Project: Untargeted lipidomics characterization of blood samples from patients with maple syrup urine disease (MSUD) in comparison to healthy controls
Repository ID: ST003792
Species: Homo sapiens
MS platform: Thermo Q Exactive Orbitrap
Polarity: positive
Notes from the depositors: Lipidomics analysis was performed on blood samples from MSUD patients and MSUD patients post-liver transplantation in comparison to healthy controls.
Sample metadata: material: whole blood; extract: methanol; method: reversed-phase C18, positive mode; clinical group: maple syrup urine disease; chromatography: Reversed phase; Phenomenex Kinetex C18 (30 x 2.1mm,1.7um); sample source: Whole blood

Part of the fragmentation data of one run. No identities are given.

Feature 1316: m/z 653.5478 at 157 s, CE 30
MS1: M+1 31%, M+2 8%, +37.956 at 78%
mass/charge,Relative
57.0709,82.4
67.0550,56.7
71.0863,74.5
81.0707,43.7
85.1018,51.1
91.0550,59.8
95.0860,100.0
109.1013,73.6
119.0858,35.0
202.7934,36.3
292.0421,46.5
452.2970,46.4
533.8923,52.0
622.8567,43.5

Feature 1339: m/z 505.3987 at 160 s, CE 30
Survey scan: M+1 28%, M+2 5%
mass/charge,Relative
59.0614,100.0
68.9473,45.9
109.0368,39.3
140.9184,42.2
286.2207,42.2
351.3463,48.9
358.8804,47.9

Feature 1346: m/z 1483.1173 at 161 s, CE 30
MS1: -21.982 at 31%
mass/charge,Relative
124.9999,5.6
184.0733,100.0
780.5591,2.4

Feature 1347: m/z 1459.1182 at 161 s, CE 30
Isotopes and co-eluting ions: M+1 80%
mass/charge,Relative
125.0002,5.1
184.0733,100.0
756.5511,2.0

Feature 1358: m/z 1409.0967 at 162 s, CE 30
mass/charge,Relative
125.0000,3.5
184.0732,100.0
185.0770,6.5

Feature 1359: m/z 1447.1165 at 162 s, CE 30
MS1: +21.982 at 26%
mass/charge,Relative
125.0001,4.8
151.0417,3.0
184.0734,100.0
448.8714,3.6
702.9763,3.5
920.0406,3.8

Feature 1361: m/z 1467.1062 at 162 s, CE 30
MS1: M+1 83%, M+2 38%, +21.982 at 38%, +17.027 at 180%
mass/charge,Relative
125.0002,5.2
184.0733,100.0
209.7596,2.1
303.9239,2.1
672.8771,2.0
829.2163,2.1
1019.3275,2.0
1185.4987,2.2

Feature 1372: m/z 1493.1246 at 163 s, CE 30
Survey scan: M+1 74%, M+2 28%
mass/charge,Relative
124.9999,5.6
146.9807,2.5
163.1716,2.6
184.0732,100.0
185.0753,4.4
373.4080,2.9
444.1335,3.3
485.2212,3.4
604.0273,3.0
605.5528,3.3

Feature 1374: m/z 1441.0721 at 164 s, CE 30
mass/charge,Relative
126.2885,14.0
144.3965,15.5
184.0729,100.0
220.6917,15.8
270.0272,16.3
1243.6501,18.2

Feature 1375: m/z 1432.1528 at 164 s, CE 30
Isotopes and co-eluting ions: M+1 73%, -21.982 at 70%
mass/charge,Relative
159.9751,16.3
184.0733,100.0
454.0669,18.1
541.9468,18.7
661.1168,20.4
700.4681,16.4
947.4413,19.5
1079.9209,18.9
1158.1516,20.7

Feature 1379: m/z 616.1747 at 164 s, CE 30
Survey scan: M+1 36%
mass/charge,Relative
112.0862,27.5
128.0323,26.1
398.8830,24.4
557.1613,100.0
616.1736,57.0

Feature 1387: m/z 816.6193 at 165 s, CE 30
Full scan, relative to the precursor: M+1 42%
mass/charge,Relative
86.0970,4.4
184.0733,100.0
631.5641,2.4

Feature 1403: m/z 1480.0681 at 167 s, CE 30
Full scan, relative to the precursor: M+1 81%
mass/charge,Relative
105.0702,4.5
109.1015,4.6
119.0857,7.4
124.9997,5.3
131.0855,3.6
133.1012,3.8
184.0733,100.0
203.1788,4.1
239.2372,3.5
313.2733,43.7
575.5022,8.8
599.5027,86.0
599.6000,3.8
623.5000,9.3

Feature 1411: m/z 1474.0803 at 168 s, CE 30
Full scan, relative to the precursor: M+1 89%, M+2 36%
mass/charge,Relative
124.9998,4.9
184.0733,100.0
758.5679,4.5

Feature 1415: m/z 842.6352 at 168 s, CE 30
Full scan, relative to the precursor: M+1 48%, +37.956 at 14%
mass/charge,Relative
86.0970,4.9
102.1283,3.2
184.0733,100.0
657.5795,2.7
784.5809,3.1

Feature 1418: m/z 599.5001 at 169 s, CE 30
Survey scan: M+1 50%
mass/charge,Relative
57.0709,81.2
59.0139,49.6
71.0863,61.7
81.0703,100.0
273.1429,67.7
419.2422,74.0

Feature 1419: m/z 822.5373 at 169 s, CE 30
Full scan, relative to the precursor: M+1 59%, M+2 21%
mass/charge,Relative
86.0970,13.9
100.9314,3.6
111.0280,4.2
162.9557,20.8
184.0733,100.0
348.3980,4.5
415.8387,4.8
525.0580,4.4
540.4738,4.7

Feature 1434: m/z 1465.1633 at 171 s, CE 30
mass/charge,Relative
125.0000,4.0
184.0732,100.0
185.0765,2.3

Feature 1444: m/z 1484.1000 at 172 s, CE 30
mass/charge,Relative
125.0000,5.1
184.0731,100.0
760.5840,3.9

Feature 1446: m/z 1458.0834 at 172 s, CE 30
mass/charge,Relative
124.9998,6.4
184.0732,100.0
185.0757,2.1
504.0193,2.0
682.1260,2.4
734.5715,3.6
785.7792,2.3
969.6296,2.0
1011.8255,2.5
1160.6863,2.2
1216.3940,2.7
1426.7523,2.5

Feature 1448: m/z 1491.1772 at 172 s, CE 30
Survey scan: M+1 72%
mass/charge,Relative
125.0000,5.1
184.0733,100.0
625.5206,2.2
1194.6783,2.2

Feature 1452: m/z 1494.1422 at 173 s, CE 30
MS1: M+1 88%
mass/charge,Relative
125.0000,4.4
184.0733,100.0
577.5193,3.2
627.5333,3.7
628.5342,3.1
734.5599,2.6
760.5772,2.1

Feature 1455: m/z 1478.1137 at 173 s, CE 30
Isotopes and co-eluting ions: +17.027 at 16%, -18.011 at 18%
mass/charge,Relative
125.0002,4.5
184.0733,100.0
185.0770,5.1
760.5875,2.7
761.5853,2.3

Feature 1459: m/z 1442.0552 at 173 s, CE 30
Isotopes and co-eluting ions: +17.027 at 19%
mass/charge,Relative
109.1018,5.3
138.8489,3.7
203.1794,6.3
220.2244,5.0
225.9389,4.2
266.2844,5.4
361.2730,28.6
364.2608,13.2
577.5190,100.0
712.3401,4.9
896.9797,4.6
931.0138,4.6
1161.4717,4.7
1424.7407,5.1

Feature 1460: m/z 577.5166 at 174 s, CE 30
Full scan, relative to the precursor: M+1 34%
mass/charge,Relative
57.0709,93.1
67.0551,47.5
69.0708,62.3
71.0863,77.7
81.0707,66.3
83.0862,59.9
85.1018,33.3
95.0862,100.0
97.1018,52.1
109.1016,55.6
123.1167,29.5
135.1169,27.8
239.2359,21.4
577.5177,99.8

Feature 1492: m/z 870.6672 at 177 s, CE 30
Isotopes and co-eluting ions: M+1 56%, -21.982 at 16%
mass/charge,Relative
86.0971,5.5
102.1282,2.9
125.0002,2.2
184.0733,100.0
812.6068,2.2

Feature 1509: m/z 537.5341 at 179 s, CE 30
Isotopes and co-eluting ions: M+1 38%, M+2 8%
mass/charge,Relative
281.2949,26.0
282.2788,100.0
299.3055,23.3

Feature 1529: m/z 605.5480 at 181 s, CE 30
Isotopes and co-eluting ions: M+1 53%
mass/charge,Relative
55.0551,40.9
57.0709,71.5
67.0550,49.4
69.0708,75.8
71.0865,73.1
81.0705,87.1
83.0862,49.1
85.1019,39.6
95.0859,80.1
97.1017,77.0
109.1019,40.9
298.7954,37.8
498.8176,44.9
605.5468,100.0

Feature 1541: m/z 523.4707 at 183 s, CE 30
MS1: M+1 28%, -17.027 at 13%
mass/charge,Relative
57.0709,62.7
58.9472,25.3
64.8869,27.8
71.0863,78.6
81.0705,59.3
85.1017,55.5
95.0858,53.4
108.8613,30.9
109.1015,38.8
148.0452,32.5
211.2045,29.9
226.8017,27.7
321.3278,29.3
523.4702,100.0

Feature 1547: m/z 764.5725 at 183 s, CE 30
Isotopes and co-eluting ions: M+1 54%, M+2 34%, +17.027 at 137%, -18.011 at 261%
mass/charge,Relative
60.0816,4.7
102.1282,100.0
184.0738,9.1

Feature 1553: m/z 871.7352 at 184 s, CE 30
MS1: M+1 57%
mass/charge,Relative
86.0971,4.7
184.0733,100.0

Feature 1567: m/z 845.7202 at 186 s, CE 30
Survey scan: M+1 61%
mass/charge,Relative
62.9962,2.5
64.9805,2.5
80.0181,2.8
86.0968,5.2
128.8400,2.8
178.9859,2.8
184.0733,100.0
190.9539,2.5
486.0661,2.6
496.7710,3.0
535.3274,3.0
574.6545,3.4
627.5457,2.7

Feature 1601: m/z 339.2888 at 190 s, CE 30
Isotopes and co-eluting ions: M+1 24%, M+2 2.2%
mass/charge,Relative
55.0551,15.4
57.0343,21.0
57.0709,13.0
69.0708,48.2
81.0705,27.1
83.0864,34.8
95.0861,27.4
97.0654,12.0
97.1018,29.6
107.0857,12.7
109.1013,12.3
111.0815,12.7
121.1014,17.7
339.2889,100.0

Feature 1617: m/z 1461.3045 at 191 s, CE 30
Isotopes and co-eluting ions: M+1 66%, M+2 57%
mass/charge,Relative
101.9529,7.2
124.9992,6.4
126.1548,6.4
184.0732,100.0
205.0939,7.1
220.8835,7.3
254.0196,6.4
367.3430,6.9
372.3796,6.7
421.8177,7.0
541.6514,7.7

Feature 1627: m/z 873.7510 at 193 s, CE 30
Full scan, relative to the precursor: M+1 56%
mass/charge,Relative
86.0971,4.9
124.9999,2.9
184.0733,100.0

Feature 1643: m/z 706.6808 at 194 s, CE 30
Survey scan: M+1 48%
mass/charge,Relative
59.0614,100.0

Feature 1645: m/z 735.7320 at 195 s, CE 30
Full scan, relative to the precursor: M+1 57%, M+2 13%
mass/charge,Relative
88.1128,100.0
184.0737,4.6
264.2672,2.3

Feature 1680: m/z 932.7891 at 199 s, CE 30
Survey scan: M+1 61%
mass/charge,Relative
67.0552,50.9
69.0707,53.0
81.0705,61.9
83.0862,59.3
88.1127,89.6
93.0706,67.0
95.0861,78.9
109.1013,85.0
121.1019,85.8
139.1117,48.1
184.0733,80.2
603.5320,81.4
610.6860,49.7
615.4957,100.0

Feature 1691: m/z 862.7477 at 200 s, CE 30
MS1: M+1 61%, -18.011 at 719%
mass/charge,Relative
69.0707,56.2
71.0865,59.4
81.0707,92.8
95.0858,95.4
97.1018,56.0
135.1163,64.3
184.0737,100.0
261.2227,70.1
523.3520,59.0
549.4911,80.5
586.2376,57.1
681.5594,59.9
826.4384,59.5

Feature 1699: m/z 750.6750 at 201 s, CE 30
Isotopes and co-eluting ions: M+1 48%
mass/charge,Relative
88.1128,100.0

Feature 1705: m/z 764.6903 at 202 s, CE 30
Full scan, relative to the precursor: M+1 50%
mass/charge,Relative
60.0816,3.8
102.1282,100.0
184.0732,2.6

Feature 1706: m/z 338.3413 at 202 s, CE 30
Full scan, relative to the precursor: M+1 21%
mass/charge,Relative
57.0708,64.4
69.0706,37.7
83.0861,44.1
94.9700,26.3
95.0859,31.7
97.1016,48.7
107.9373,28.0
108.8978,28.1
118.0902,32.6
157.1848,30.0
200.8629,34.4
256.2634,72.7
338.3406,100.0

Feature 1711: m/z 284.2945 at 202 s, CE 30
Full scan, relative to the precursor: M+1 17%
mass/charge,Relative
83.0862,8.4
156.0994,8.9
254.9436,10.0
284.2941,100.0

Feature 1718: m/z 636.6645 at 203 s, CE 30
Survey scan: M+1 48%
mass/charge,Relative
57.0709,2.5
69.0707,4.8
83.0863,4.5
97.1017,4.8
111.1170,2.9
268.2995,100.0
286.3099,10.6
368.3881,29.7
618.6539,22.3

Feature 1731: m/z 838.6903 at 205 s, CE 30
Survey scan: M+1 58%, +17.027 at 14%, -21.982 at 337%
mass/charge,Relative
67.0551,32.4
71.0864,40.0
81.0705,100.0
83.0862,32.9
85.1019,40.8
93.0703,40.3
95.0859,57.8
109.1015,54.9
184.0731,38.5
529.4441,33.2
565.4734,40.5
655.6201,36.6
674.4692,33.4
828.3312,35.2

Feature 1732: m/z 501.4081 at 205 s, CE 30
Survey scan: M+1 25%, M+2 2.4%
mass/charge,Relative
61.9476,5.1
88.1129,100.0
94.1244,6.7
102.1283,99.3

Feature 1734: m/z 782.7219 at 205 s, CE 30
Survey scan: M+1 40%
mass/charge,Relative
73.0454,2.1
88.1128,100.0
89.9491,2.4
168.9907,2.5
184.0734,38.7
251.1307,2.9
276.2772,2.7
451.9875,3.1
639.5261,3.0
653.2365,2.9

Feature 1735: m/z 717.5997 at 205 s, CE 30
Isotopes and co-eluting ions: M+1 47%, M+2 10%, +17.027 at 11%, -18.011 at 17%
mass/charge,Relative
88.1126,32.1
126.1600,34.3
127.1245,27.9
209.1984,28.5
302.8532,30.2
305.8497,30.9
402.3605,38.9
402.4179,28.2
440.2913,32.2
473.9056,33.2
593.3984,30.1
717.5972,100.0

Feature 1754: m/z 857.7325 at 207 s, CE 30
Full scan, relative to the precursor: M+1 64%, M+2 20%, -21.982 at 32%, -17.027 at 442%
mass/charge,Relative
95.8724,100.0
184.0712,97.6
220.0060,70.9
234.8422,79.5
437.0304,74.7
475.8128,81.7
551.6207,75.0
581.0014,84.1

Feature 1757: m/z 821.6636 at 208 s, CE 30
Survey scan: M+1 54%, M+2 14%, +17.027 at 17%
mass/charge,Relative
71.9286,28.1
191.8073,31.8
556.2020,40.1
821.6552,100.0

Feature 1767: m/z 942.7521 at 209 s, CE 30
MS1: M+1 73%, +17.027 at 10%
mass/charge,Relative
88.0062,54.7
95.0865,63.2
105.0707,67.6
184.0731,100.0
509.1988,63.4
531.8547,63.5
537.5435,62.6

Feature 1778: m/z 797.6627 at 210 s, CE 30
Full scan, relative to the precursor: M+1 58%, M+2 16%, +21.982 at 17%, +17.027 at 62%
mass/charge,Relative
57.0707,28.1
71.0867,28.2
95.0860,23.0
127.0371,23.3
230.2452,23.7
400.4679,27.6
424.6637,30.2
443.4670,27.3
797.6561,100.0

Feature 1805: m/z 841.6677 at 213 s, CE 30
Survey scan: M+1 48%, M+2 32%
mass/charge,Relative
64.8817,18.5
87.8627,23.2
138.8559,23.0
156.9734,27.4
184.0735,100.0
324.1127,25.7
439.1078,28.4
622.4928,25.4
783.8782,26.4

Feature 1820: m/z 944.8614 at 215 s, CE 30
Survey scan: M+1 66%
mass/charge,Relative
88.1128,100.0

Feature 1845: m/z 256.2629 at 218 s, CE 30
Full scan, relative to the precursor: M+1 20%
mass/charge,Relative
51.3868,7.3
68.1024,8.0
68.6977,7.9
69.4131,7.7
82.3040,7.2
91.5524,9.9
98.6303,9.2
233.9438,8.8
256.2632,100.0

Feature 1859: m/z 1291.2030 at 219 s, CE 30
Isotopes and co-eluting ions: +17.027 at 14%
mass/charge,Relative
90.1146,13.5
134.1254,16.2
147.1170,27.5
161.1325,37.3
203.9669,20.8
209.8659,22.4
287.2715,17.6
369.3501,100.0
370.3534,53.1
397.8144,17.5
828.2286,19.4
1161.3383,24.2

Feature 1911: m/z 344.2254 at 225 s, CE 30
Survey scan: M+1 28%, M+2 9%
mass/charge,Relative
61.0136,2.9
70.9527,2.7
88.0759,3.0
102.0915,2.9
117.1011,2.9
219.0798,2.9
241.2361,7.6
284.2947,100.0

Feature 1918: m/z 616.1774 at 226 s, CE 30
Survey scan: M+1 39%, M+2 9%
mass/charge,Relative
50.0263,50.3
133.0856,100.0
302.3482,59.4
434.0208,78.2
528.7026,68.6

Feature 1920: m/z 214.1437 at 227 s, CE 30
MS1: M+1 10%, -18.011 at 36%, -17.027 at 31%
mass/charge,Relative
68.9378,19.3
112.9923,20.3
156.1019,100.0
168.1386,58.8
182.0074,26.0
214.1431,64.0

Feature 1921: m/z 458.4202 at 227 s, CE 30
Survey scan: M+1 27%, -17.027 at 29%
mass/charge,Relative
59.0612,24.4
61.2561,9.1
61.4398,10.4
70.0977,9.0
76.8431,9.6
88.1127,100.0
91.5536,22.7
95.1455,11.9
113.3532,10.9
255.5013,11.0
274.5348,13.0

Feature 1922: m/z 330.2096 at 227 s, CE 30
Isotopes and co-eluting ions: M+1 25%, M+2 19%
mass/charge,Relative
53.9059,77.9
57.9812,70.9
161.7997,81.8
185.1548,100.0

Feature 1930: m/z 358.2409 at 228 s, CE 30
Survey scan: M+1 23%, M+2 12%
mass/charge,Relative
61.4438,53.9
70.4761,62.5
88.1127,62.5
91.5519,100.0
112.7574,70.3
119.7925,63.8
136.0159,59.8
240.4831,68.3

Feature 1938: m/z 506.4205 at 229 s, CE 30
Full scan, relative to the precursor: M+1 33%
mass/charge,Relative
88.1129,100.0
89.0608,9.2
184.9705,8.8
259.0566,9.3

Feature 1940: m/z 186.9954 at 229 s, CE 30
mass/charge,Relative
88.0223,100.0
104.9927,70.9
139.1021,32.3

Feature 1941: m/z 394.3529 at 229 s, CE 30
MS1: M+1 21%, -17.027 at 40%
mass/charge,Relative
88.1136,35.6
89.0603,100.0
114.9370,37.9
151.0269,44.7
195.1231,47.4
209.1170,55.6

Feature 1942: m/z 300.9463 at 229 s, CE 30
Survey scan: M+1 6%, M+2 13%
mass/charge,Relative
52.9265,38.1
78.9892,41.7
129.0547,87.6
136.9404,100.0
137.9634,45.0

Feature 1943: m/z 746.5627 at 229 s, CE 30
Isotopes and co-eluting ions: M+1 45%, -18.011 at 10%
mass/charge,Relative
52.0561,49.8
61.2991,49.3
65.8559,56.8
66.3360,53.2
89.0602,100.0
91.5513,64.7
99.5530,51.6
131.8141,50.3
161.3209,57.1
306.4395,60.9
444.1715,68.1

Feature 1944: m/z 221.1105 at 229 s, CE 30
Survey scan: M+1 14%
mass/charge,Relative
69.7219,7.9
200.4782,10.3
202.6169,10.4
221.1108,100.0

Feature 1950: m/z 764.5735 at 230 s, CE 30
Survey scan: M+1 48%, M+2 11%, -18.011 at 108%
mass/charge,Relative
86.9593,13.9
98.1277,13.3
102.1284,100.0
184.0170,14.3
210.8814,16.3
245.8595,15.1
348.9607,15.9
463.0789,14.7
629.6995,17.8

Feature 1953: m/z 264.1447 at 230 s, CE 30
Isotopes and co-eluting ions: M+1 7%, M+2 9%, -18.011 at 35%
mass/charge,Relative
54.0648,37.4
55.0464,34.3
92.8774,40.9
116.0530,100.0
119.0190,39.8
156.1083,44.3
172.1157,81.9

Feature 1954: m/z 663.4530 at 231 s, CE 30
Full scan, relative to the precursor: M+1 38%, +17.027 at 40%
mass/charge,Relative
90.9724,53.0
106.9192,62.6
138.0403,51.5
241.7337,68.5
479.4744,78.1
495.2677,100.0

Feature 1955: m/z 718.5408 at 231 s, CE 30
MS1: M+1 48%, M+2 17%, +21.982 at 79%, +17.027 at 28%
mass/charge,Relative
59.9193,69.4
67.0725,55.6
72.0383,78.6
331.3380,79.4
578.3051,87.5
613.1675,100.0
652.9079,77.1

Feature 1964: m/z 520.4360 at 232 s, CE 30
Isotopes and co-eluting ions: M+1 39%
mass/charge,Relative
67.0969,13.8
84.8659,12.5
102.1283,100.0
130.1595,33.6

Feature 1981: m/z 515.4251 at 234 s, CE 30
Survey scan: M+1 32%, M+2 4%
mass/charge,Relative
88.1128,39.7
102.1282,100.0
143.0158,6.8
162.0497,2.6

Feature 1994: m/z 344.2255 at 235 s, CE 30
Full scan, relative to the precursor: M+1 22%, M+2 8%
mass/charge,Relative
88.0762,4.4
240.2320,2.8
241.2355,5.9
276.1323,2.7
284.2946,100.0
284.3271,3.3

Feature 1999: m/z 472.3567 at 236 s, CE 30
mass/charge,Relative
59.0613,71.0
60.0703,30.7
88.1125,41.2
102.1282,100.0
233.0090,48.0
464.0360,38.0

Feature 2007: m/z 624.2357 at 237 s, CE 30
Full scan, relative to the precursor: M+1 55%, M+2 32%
mass/charge,Relative
57.8887,32.8
225.0426,100.0
239.0952,84.3
336.7381,39.7
378.8887,35.9
399.9716,40.5
527.1204,37.9

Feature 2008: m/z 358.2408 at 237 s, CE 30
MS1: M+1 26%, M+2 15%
mass/charge,Relative
74.9611,60.3
144.0816,75.2
155.0701,77.2
172.0807,82.8
193.1799,73.5
218.1984,87.2
224.0032,100.0

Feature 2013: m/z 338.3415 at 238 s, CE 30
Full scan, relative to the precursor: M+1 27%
mass/charge,Relative
57.0707,18.5
69.0709,19.9
69.9692,18.8
71.0862,25.1
83.0860,52.6
95.0861,26.3
97.1019,47.8
109.1017,38.3
128.1074,20.6
135.1162,23.5
175.0104,21.1
256.2632,44.0
303.3046,35.0
338.3407,100.0

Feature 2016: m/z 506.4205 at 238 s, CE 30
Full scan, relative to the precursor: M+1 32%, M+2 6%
mass/charge,Relative
71.9655,8.5
88.1128,100.0
117.0636,7.7
450.4522,8.9

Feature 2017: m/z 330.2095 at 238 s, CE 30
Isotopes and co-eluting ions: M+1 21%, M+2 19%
mass/charge,Relative
55.1514,41.1
76.0240,45.0
91.5497,55.4
91.5546,100.0
118.4415,44.8
131.0517,54.9
218.0835,51.3
249.4678,46.5
272.4581,45.7

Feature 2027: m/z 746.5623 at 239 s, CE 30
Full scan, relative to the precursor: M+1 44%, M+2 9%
mass/charge,Relative
89.1265,90.9
122.8329,84.3
176.8940,91.8
588.9128,100.0

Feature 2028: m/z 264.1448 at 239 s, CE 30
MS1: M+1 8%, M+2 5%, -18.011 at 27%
mass/charge,Relative
53.0600,31.0
83.9513,35.1
106.9947,35.8
116.0527,50.7
126.0428,48.1
172.1151,100.0

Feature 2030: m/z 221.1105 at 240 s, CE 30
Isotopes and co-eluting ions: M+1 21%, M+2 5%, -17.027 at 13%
mass/charge,Relative
57.9503,10.2
67.9824,7.9
86.0808,8.9
221.1108,100.0

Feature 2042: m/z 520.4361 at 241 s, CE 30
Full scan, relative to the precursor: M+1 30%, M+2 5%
mass/charge,Relative
55.9162,14.5
102.1281,100.0
130.1591,34.6
323.1497,22.0

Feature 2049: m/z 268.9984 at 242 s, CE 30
mass/charge,Relative
52.9413,10.9
63.9476,8.1
96.9718,9.1
104.9928,100.0
125.9044,11.3
149.0229,19.5
210.2272,10.1
223.1804,43.2
262.7165,10.0

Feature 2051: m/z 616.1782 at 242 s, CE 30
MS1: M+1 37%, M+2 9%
mass/charge,Relative
89.9080,77.5
100.9665,87.7
115.0556,85.7
275.0235,86.7
361.7209,98.4
444.4686,100.0
498.3789,94.6
548.1883,98.6

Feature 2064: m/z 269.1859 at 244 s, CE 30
mass/charge,Relative
104.9173,12.7
104.9928,100.0
105.0326,12.6
149.0234,12.3
160.1535,13.6
181.8876,14.3
223.1807,54.6
269.1859,74.3

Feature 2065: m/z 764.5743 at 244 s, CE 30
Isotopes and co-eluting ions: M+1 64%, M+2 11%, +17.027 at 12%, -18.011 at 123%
mass/charge,Relative
81.9481,15.9
102.1283,100.0
202.1362,17.6
208.1776,15.9
610.5467,20.0
643.2984,19.6

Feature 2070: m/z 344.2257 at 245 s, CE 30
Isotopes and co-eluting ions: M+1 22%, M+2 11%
mass/charge,Relative
63.0064,2.8
88.0767,3.3
241.2357,5.8
284.2944,100.0

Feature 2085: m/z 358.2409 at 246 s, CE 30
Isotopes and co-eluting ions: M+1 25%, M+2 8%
mass/charge,Relative
51.5356,13.6
70.8355,16.2
75.3603,15.1
89.4056,17.0
91.5525,100.0
92.7788,16.4
116.0245,16.7
140.3837,17.9
154.6902,17.4
187.3823,17.2
332.5075,18.3
